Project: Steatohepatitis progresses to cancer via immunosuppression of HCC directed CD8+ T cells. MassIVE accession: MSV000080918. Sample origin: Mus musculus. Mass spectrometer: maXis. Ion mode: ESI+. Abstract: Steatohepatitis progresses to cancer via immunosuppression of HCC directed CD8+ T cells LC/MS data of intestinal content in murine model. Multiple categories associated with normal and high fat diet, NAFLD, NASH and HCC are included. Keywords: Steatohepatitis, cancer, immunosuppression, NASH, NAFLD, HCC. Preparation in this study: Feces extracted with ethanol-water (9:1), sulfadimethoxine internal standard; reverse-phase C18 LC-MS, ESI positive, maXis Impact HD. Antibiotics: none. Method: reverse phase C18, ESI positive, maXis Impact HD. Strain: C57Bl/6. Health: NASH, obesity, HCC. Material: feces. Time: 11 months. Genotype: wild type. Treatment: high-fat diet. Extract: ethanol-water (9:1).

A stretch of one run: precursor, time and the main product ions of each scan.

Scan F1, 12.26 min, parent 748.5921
(184.075, 497), (264.220, 50), (264.270, 96), (278.287, 73), (282.278, 173), (283.283, 73), (296.301, 91), (300.291, 107), (359.254, 51), (550.521, 93), (568.531, 508), (569.533, 181), (586.544, 1000), (587.552, 314), (588.546, 104), (605.497, 56), (605.558, 87), (606.565, 60), (746.508, 66), (746.558, 86), (746.601, 101), (748.588, 108)

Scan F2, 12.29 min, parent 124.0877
(83.056, 39), (124.087, 1000)

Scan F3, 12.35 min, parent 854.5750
(86.098, 49), (125.001, 67), (184.074, 1000), (185.075, 25), (285.002, 21), (739.555, 23), (780.049, 21), (808.019, 54), (808.992, 29), (851.062, 51), (852.628, 22), (854.570, 458)

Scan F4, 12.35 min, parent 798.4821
(184.074, 646), (210.967, 62), (252.273, 98), (264.267, 1000), (265.269, 86), (266.274, 76), (364.192, 68), (570.392, 86), (573.412, 83), (573.447, 67), (588.414, 68), (620.407, 64), (738.545, 357), (744.466, 72), (745.461, 105), (780.475, 338), (781.477, 298), (782.482, 90), (794.610, 88), (796.480, 65), (796.533, 129), (796.605, 125)

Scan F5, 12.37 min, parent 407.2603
(81.043, 125), (82.040, 112), (145.054, 233), (155.011, 139), (169.030, 125), (170.015, 155), (229.989, 108), (236.988, 101), (346.367, 169), (378.249, 108), (385.247, 105), (386.249, 128), (386.752, 1000), (387.248, 466), (387.748, 406), (388.742, 139), (389.254, 162), (395.753, 639), (396.261, 169), (396.744, 412), (397.248, 250), (398.244, 236)

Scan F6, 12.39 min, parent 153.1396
(135.059, 38), (151.122, 38), (153.139, 1000)

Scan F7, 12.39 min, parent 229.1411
(153.041, 78), (163.964, 86), (181.942, 115), (186.982, 164), (200.970, 90), (211.096, 107), (229.142, 1000)

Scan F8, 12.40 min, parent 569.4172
(193.098, 19), (243.158, 21), (262.155, 101), (263.165, 29), (290.180, 39), (301.290, 27), (327.186, 28), (330.256, 35), (371.936, 24), (429.700, 20), (474.388, 21), (480.803, 21), (499.322, 24), (521.417, 21), (536.504, 19), (537.218, 25), (554.510, 33), (565.718, 22), (566.426, 24), (567.402, 81), (567.505, 21), (569.417, 1000)

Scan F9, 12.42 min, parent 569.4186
(189.126, 35), (190.131, 13), (191.104, 37), (214.116, 20), (233.147, 14), (259.175, 14), (264.271, 15), (282.272, 39), (285.232, 13), (290.188, 33), (300.290, 19), (301.287, 25), (311.155, 17), (325.268, 15), (554.474, 14), (554.512, 18), (566.397, 28), (566.459, 18), (567.339, 15), (567.408, 52), (567.481, 20), (569.417, 1000)

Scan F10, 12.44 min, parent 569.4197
(120.037, 27), (174.176, 36), (177.083, 28), (181.083, 35), (189.124, 35), (191.107, 61), (205.118, 31), (217.206, 29), (219.136, 28), (262.150, 54), (264.268, 32), (265.252, 30), (284.296, 31), (290.176, 54), (300.291, 66), (346.259, 63), (350.191, 31), (545.357, 32), (566.431, 105), (567.415, 113), (567.484, 49), (569.419, 1000)

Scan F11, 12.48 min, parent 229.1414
(128.953, 91), (130.087, 124), (149.073, 74), (155.978, 87), (163.968, 107), (181.933, 112), (182.064, 103), (184.890, 128), (188.947, 120), (189.124, 116), (200.976, 141), (211.127, 78), (229.141, 1000)

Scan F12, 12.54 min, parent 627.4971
(106.051, 28), (163.115, 49), (175.143, 34), (219.120, 45), (247.166, 62), (267.137, 40), (280.216, 29), (346.250, 63), (371.104, 35), (385.270, 33), (393.261, 36), (417.119, 31), (474.041, 33), (607.469, 54), (610.456, 30), (611.486, 44), (624.347, 29), (624.458, 82), (625.268, 29), (625.482, 1000), (625.548, 53), (627.493, 999)

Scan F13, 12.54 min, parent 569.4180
(107.068, 22), (133.101, 23), (170.054, 23), (180.116, 23), (191.093, 23), (191.108, 22), (197.081, 24), (219.102, 28), (258.158, 32), (262.151, 22), (282.275, 28), (290.188, 67), (348.276, 39), (425.189, 24), (503.400, 23), (511.380, 34), (531.521, 24), (550.181, 23), (566.434, 29), (567.391, 35), (567.428, 74), (569.417, 1000)

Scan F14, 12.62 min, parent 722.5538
(184.073, 242), (185.073, 16), (272.253, 17), (284.292, 19), (299.264, 15), (361.274, 61), (538.528, 14), (539.532, 22), (556.547, 22), (557.531, 51), (581.493, 30), (585.487, 40), (586.490, 22), (603.436, 22), (645.371, 13), (718.801, 21), (719.419, 13), (719.457, 13), (719.588, 52), (719.817, 32), (720.338, 13), (722.555, 1000)

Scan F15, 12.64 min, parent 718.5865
(184.073, 1000), (264.242, 64), (264.267, 149), (266.287, 282), (272.254, 121), (284.296, 307), (285.292, 77), (361.272, 77), (520.513, 100), (521.517, 101), (538.522, 567), (539.524, 273), (540.517, 107), (556.531, 741), (557.535, 428), (558.535, 60), (574.501, 76), (649.479, 56), (679.467, 57), (698.564, 61), (699.548, 60), (718.585, 56)

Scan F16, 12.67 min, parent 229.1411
(116.069, 99), (145.951, 103), (160.987, 59), (186.994, 70), (189.114, 74), (214.110, 96), (229.140, 1000)

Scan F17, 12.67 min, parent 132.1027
(86.098, 859), (91.967, 57), (97.006, 101), (111.021, 195), (112.018, 148), (117.947, 81), (120.028, 94), (121.968, 148), (132.101, 1000)

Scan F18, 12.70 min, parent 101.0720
(97.519, 48), (101.072, 1000)

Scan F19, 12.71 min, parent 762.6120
(184.073, 1000), (185.076, 75), (264.268, 115), (265.253, 70), (282.279, 208), (300.295, 70), (311.774, 36), (342.295, 30), (547.529, 39), (565.540, 33), (582.552, 274), (583.553, 112), (585.494, 35), (600.558, 593), (601.557, 129), (602.571, 35), (623.497, 66), (623.543, 38), (759.577, 57), (760.487, 42), (760.586, 469), (762.604, 62)

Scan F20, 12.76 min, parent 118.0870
(116.970, 71), (118.055, 55), (118.086, 1000), (118.122, 131)

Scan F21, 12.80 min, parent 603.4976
(105.072, 105), (109.106, 154), (131.090, 148), (137.104, 111), (307.275, 210), (359.309, 117), (389.341, 324), (390.353, 102), (417.370, 182), (484.375, 154), (503.410, 123), (504.416, 210), (584.471, 111), (585.495, 589), (587.501, 216), (588.498, 105), (600.470, 506), (601.292, 111), (601.407, 127), (601.495, 472), (601.536, 318), (603.495, 1000)

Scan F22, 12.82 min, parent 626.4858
(115.088, 116), (116.070, 55), (116.097, 41), (119.084, 37), (123.119, 36), (141.067, 37), (194.128, 45), (208.109, 62), (247.127, 65), (261.153, 57), (280.279, 36), (346.243, 53), (347.244, 88), (348.249, 36), (357.319, 65), (365.317, 106), (383.329, 133), (402.336, 44), (609.482, 52), (623.475, 63), (624.471, 52), (626.486, 1000)

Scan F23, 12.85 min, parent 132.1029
(86.098, 767), (88.007, 271), (98.019, 188), (106.017, 111), (111.021, 152), (112.018, 168), (121.964, 86), (128.966, 61), (132.102, 1000)

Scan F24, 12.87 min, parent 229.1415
(117.984, 41), (118.967, 157), (164.958, 47), (184.866, 77), (200.967, 80), (229.144, 1000)

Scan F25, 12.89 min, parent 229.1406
(119.976, 126), (145.950, 77), (146.070, 98), (163.962, 91), (166.993, 105), (189.115, 77), (190.896, 84), (229.138, 1000)

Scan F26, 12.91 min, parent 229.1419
(86.098, 72), (115.945, 72), (119.981, 61), (129.977, 58), (136.062, 96), (139.986, 58), (148.976, 113), (160.961, 116), (163.963, 75), (186.981, 96), (187.984, 78), (211.129, 72), (229.139, 1000)

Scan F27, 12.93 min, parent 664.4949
(81.073, 57), (97.101, 42), (109.104, 46), (165.162, 45), (225.044, 35), (403.255, 37), (421.266, 104), (422.276, 102), (523.471, 762), (524.436, 39), (524.478, 237), (525.469, 48), (553.341, 35), (576.458, 165), (577.466, 83), (578.466, 33), (609.309, 34), (645.477, 50), (661.403, 45), (661.529, 94), (662.459, 44), (664.497, 1000)

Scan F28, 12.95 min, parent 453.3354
(85.104, 27), (87.067, 36), (123.058, 21), (158.955, 27), (187.036, 441), (188.030, 19), (206.052, 21), (209.079, 42), (223.100, 29), (357.146, 32), (385.900, 19), (390.867, 26), (423.213, 24), (430.223, 32), (450.272, 24), (450.433, 17), (451.302, 34), (453.335, 1000)

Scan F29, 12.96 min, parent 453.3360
(98.984, 54), (127.017, 84), (155.041, 52), (166.089, 67), (181.084, 64), (183.041, 141), (187.038, 561), (188.039, 69), (205.129, 96), (275.190, 59), (293.972, 119), (296.112, 59), (301.127, 52), (309.151, 47), (352.217, 59), (368.345, 54), (417.221, 59), (421.228, 158), (422.714, 49), (430.719, 69), (433.387, 99), (453.335, 1000)

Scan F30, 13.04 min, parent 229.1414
(119.980, 142), (145.959, 97), (147.096, 89), (148.088, 80), (163.967, 83), (165.973, 83), (168.048, 86), (174.113, 77), (181.975, 56), (184.900, 97), (187.095, 71), (189.072, 50), (201.150, 80), (206.984, 44), (216.044, 65), (229.142, 1000)
